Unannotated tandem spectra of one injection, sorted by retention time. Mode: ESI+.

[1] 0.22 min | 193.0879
109.074; 100
96.067; 83
170.090; 72
124.085; 42
95.060; 41
126.101; 22
97.074; 19
153.064; 18
110.077; 8
125.069; 8

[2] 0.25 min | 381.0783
241.127; 100
203.052; 22
170.090; 17
242.130; 12
381.079; 11
145.047; 11
127.037; 9
126.101; 9
153.065; 5
224.103; 5

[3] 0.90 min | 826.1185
622.027; 100
188.069; 25
623.032; 17
205.096; 15
203.051; 7
644.017; 4
624.032; 3
204.055; 2
189.072; 2

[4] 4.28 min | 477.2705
477.272; 100
241.126; 25
170.091; 12
197.138; 8
124.086; 6
224.100; 6
433.281; 5

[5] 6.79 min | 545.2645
184.073; 100
505.230; 50
483.248; 50
104.106; 36
484.253; 17
146.979; 11
506.234; 8
487.229; 8
503.188; 8
542.324; 8

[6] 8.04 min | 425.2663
85.028; 100
369.301; 57
267.267; 16
425.263; 14
144.101; 14

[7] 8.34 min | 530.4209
530.421; 100
85.028; 12
144.100; 10
67.054; 8
81.071; 8
175.141; 6
107.087; 6
93.070; 5

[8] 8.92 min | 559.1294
559.132; 100
357.066; 8
301.061; 8
223.063; 6
299.065; 5
287.008; 5
225.058; 4
133.099; 4
227.038; 4
144.102; 4

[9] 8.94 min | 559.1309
559.131; 100
223.065; 10
225.053; 9
357.066; 8
355.069; 8
85.027; 8
299.066; 8
301.055; 7
285.005; 6
227.037; 5

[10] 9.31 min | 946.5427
643.471; 100
644.476; 51
359.257; 15
645.479; 12
188.091; 11
862.506; 8
220.036; 7
946.546; 6
360.262; 6
304.078; 5

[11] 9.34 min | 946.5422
643.474; 100
644.475; 53
359.255; 15
645.483; 12
188.091; 9
220.036; 8
862.502; 6
863.508; 5
946.548; 5
131.083; 4

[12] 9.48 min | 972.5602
669.489; 100
670.491; 53
188.090; 26
385.273; 13
671.498; 12
206.101; 7
972.566; 6
954.557; 5
386.277; 4
201.163; 3

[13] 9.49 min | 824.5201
184.072; 100
639.438; 43
822.504; 38
763.431; 27
146.980; 23
640.441; 20
824.515; 14
764.433; 14
617.456; 4
765.436; 4

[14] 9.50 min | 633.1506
633.150; 100
357.067; 13
355.069; 8
299.060; 7
223.062; 6
356.071; 6
301.060; 6
285.011; 4
361.026; 3
225.052; 3

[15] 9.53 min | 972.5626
669.489; 100
670.492; 48
385.272; 15
671.495; 11
188.090; 10
220.035; 7
888.518; 7
386.276; 4
972.560; 4
152.068; 4

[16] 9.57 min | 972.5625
669.488; 100
670.491; 48
385.273; 16
671.494; 13
188.089; 10
220.034; 9
888.519; 7
304.080; 5
889.521; 5
972.559; 5

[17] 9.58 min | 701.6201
384.327; 100
184.071; 52
401.352; 41
385.329; 32
665.598; 24
402.352; 12
666.605; 9
355.300; 9
603.534; 9
386.337; 5

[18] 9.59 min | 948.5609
645.489; 100
646.492; 47
647.496; 10
188.090; 8
864.520; 6
220.036; 5
948.562; 5
206.100; 4
912.542; 4
304.079; 4

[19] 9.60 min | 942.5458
669.489; 100
645.488; 49
670.491; 43
385.274; 16
220.035; 15
671.496; 11
176.090; 10
158.080; 10
888.523; 8
942.558; 5

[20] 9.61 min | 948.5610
645.488; 100
646.492; 48
647.497; 11
188.089; 10
220.034; 7
864.517; 6
948.561; 4
206.099; 3
304.077; 3
152.069; 3

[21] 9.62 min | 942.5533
669.489; 100
670.492; 48
645.488; 41
385.273; 15
176.091; 11
220.035; 10
671.489; 10
158.081; 9
888.521; 7
184.073; 5

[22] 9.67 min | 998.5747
695.504; 100
696.507; 50
188.090; 22
697.511; 15
206.100; 7
326.057; 6
980.568; 5
220.035; 4
998.574; 3
286.066; 3

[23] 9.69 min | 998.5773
695.504; 100
696.508; 50
697.510; 14
188.090; 9
914.538; 6
220.035; 5
998.572; 4
915.537; 4
962.557; 4
206.101; 4

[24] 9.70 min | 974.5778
671.505; 100
672.506; 52
673.512; 14
188.092; 13
387.292; 8
206.101; 6
890.539; 4
220.037; 4
268.055; 4
286.067; 4

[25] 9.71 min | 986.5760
683.505; 100
684.507; 41
685.505; 12
188.092; 10
311.098; 10
220.036; 8
152.070; 8
385.272; 8
902.546; 6
950.557; 5

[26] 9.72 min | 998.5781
695.504; 100
696.507; 52
697.511; 13
188.090; 10
914.533; 7
220.035; 6
915.538; 4
998.577; 4
206.099; 4
152.069; 3

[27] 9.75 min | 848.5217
665.454; 100
848.521; 77
789.447; 51
146.980; 43
666.457; 43
184.072; 31
790.454; 24
643.473; 11
667.460; 10
791.455; 7

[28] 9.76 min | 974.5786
671.503; 100
672.507; 47
673.511; 11
188.091; 9
890.535; 7
974.576; 6
303.073; 6
891.536; 6
286.065; 5
285.060; 5

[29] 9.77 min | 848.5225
665.455; 100
848.522; 73
789.448; 63
146.980; 50
666.460; 48
184.071; 31
790.453; 29
643.473; 13
667.462; 9
487.220; 7

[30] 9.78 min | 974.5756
671.505; 100
672.508; 51
188.091; 19
220.035; 9
697.509; 9
673.512; 9
385.273; 8
206.103; 7
956.570; 6
161.129; 6

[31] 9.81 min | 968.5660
695.504; 100
696.507; 50
697.510; 14
671.507; 10
220.035; 10
176.090; 8
914.537; 8
324.999; 7
158.080; 7
385.271; 5

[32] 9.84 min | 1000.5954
697.519; 100
698.524; 46
188.091; 19
699.532; 12
206.100; 8
1000.602; 5
220.033; 4
982.581; 4
983.588; 4
695.503; 3

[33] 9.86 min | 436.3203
364.226; 100
380.259; 53
365.231; 34
436.321; 26
336.193; 19
381.262; 10
217.142; 10
188.108; 7
202.120; 6
366.232; 6

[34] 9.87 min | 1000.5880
697.520; 100
698.523; 50
699.525; 13
188.090; 7
916.550; 6
220.036; 6
1000.596; 4
917.554; 4
964.568; 4
304.079; 4

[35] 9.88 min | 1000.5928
697.520; 100
698.524; 53
699.526; 13
188.090; 8
916.551; 7
220.035; 6
1000.595; 5
917.554; 4
964.576; 4
304.077; 4

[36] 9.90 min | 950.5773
647.504; 100
648.507; 51
188.089; 18
649.509; 11
206.100; 7
305.979; 6
286.064; 5
220.036; 4
948.442; 4
867.536; 4

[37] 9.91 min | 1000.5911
697.519; 100
698.523; 53
699.527; 14
188.090; 9
916.551; 8
220.035; 7
304.078; 5
286.067; 4
206.101; 4
917.562; 4

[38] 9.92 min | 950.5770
647.503; 100
648.506; 47
649.511; 11
188.091; 9
866.535; 7
220.035; 5
867.540; 4
206.100; 4
950.577; 4
304.079; 4

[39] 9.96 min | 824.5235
184.072; 100
683.504; 63
684.508; 32
641.455; 9
824.522; 9
685.512; 7
385.273; 7
765.449; 6
185.075; 6
146.979; 5

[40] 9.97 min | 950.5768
647.504; 100
648.507; 47
649.509; 12
188.090; 8
866.538; 7
220.035; 6
304.078; 4
914.559; 3
867.537; 3
152.069; 3

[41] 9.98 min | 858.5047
717.485; 100
858.507; 69
718.490; 53
164.007; 53
815.464; 41
816.468; 22
120.964; 21
695.503; 19
719.494; 16
487.223; 12

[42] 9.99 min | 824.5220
184.072; 100
683.505; 30
684.508; 15
641.455; 7
824.522; 6
765.448; 5
146.980; 5
185.075; 5
385.274; 3
685.511; 3

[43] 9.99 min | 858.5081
717.486; 100
858.506; 63
164.007; 52
718.491; 51
815.465; 36
816.465; 22
120.965; 17
695.504; 16
671.503; 15
184.073; 14

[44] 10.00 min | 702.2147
355.069; 100
299.060; 50
223.063; 47
359.028; 44
356.070; 34
285.008; 30
429.089; 27
371.100; 25
184.072; 20
357.067; 18

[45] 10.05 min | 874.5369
691.470; 100
874.537; 88
815.463; 60
692.473; 52
146.980; 39
816.466; 34
693.476; 11
669.489; 10
817.470; 10
86.096; 6

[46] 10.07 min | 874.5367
691.471; 100
874.537; 80
815.464; 58
692.474; 49
146.980; 48
816.467; 31
693.477; 13
669.490; 11
817.472; 7
86.096; 7

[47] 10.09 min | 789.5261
647.504; 100
184.072; 75
648.507; 44
649.508; 12
645.490; 9
646.493; 6
356.294; 4
185.074; 4
335.255; 4
387.289; 4

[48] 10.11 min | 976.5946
673.519; 100
674.523; 50
305.979; 35
974.461; 25
675.524; 15
188.090; 7
892.549; 7
976.594; 6
306.981; 6
220.034; 6

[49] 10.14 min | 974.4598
305.980; 100
974.466; 67
673.518; 64
674.521; 26
306.978; 10
648.237; 10
289.985; 7
220.036; 6
872.512; 6
674.250; 6

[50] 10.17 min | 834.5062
697.520; 100
698.522; 33
184.071; 18
695.503; 16
693.489; 7
696.506; 6
834.509; 5
694.487; 4
131.084; 4
164.007; 4

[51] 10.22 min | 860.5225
719.502; 100
860.521; 84
164.006; 61
720.506; 48
817.480; 46
818.484; 25
697.522; 24
120.965; 23
184.072; 23
721.511; 16

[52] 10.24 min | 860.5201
719.499; 100
860.521; 79
164.006; 59
720.505; 55
817.480; 42
818.481; 27
184.072; 22
120.966; 22
697.517; 19
721.507; 12

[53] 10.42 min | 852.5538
184.072; 100
852.553; 11
667.469; 11
850.537; 9
146.980; 7
791.463; 7
668.473; 5
185.075; 5
792.465; 3
86.096; 2

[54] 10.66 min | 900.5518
717.486; 100
900.554; 90
718.488; 65
841.478; 65
146.980; 48
842.483; 40
695.508; 12
719.499; 11
599.505; 11
843.487; 10

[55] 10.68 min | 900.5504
717.486; 100
900.553; 92
841.478; 65
718.494; 47
842.480; 40
146.980; 39
599.505; 19
719.494; 19
305.983; 12
695.502; 12

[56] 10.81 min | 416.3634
151.074; 100
416.364; 27
150.067; 16
191.104; 15
152.079; 11
164.081; 4
123.080; 3
149.095; 3
177.087; 3

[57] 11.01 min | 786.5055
649.519; 100
647.504; 62
648.507; 29
184.072; 28
650.524; 25
645.484; 18
164.006; 13
786.505; 11
646.489; 10
743.466; 10

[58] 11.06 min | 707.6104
707.607; 100
705.586; 5
705.539; 2
495.267; 1

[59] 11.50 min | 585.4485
585.449; 100
585.515; 6

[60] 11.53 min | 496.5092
268.300; 100
228.231; 20
269.301; 15
478.496; 13
318.791; 9
363.790; 8
336.803; 8
494.563; 7
229.233; 5
286.305; 5

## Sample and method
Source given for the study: food metagenome
MS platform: maXis
Study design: Untargeted LC-MS/MS metabolomics of a plate of diverse food items from the Global FoodOmics project. Samples are different foods extracted with ethanol, with solvent blanks and standard mixes run between them.
Preparation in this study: Standard ethanol extraction of food; C18 reversed-phase UHPLC; Bruker maXis Impact qTOF, positive polarity LC-MS/MS.
Run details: material: salmon w/o spice; extract: ethanol; method: C18 UHPLC, positive mode, maXis Impact
Title: GFOP - Food - plate25 complex mixed
Repository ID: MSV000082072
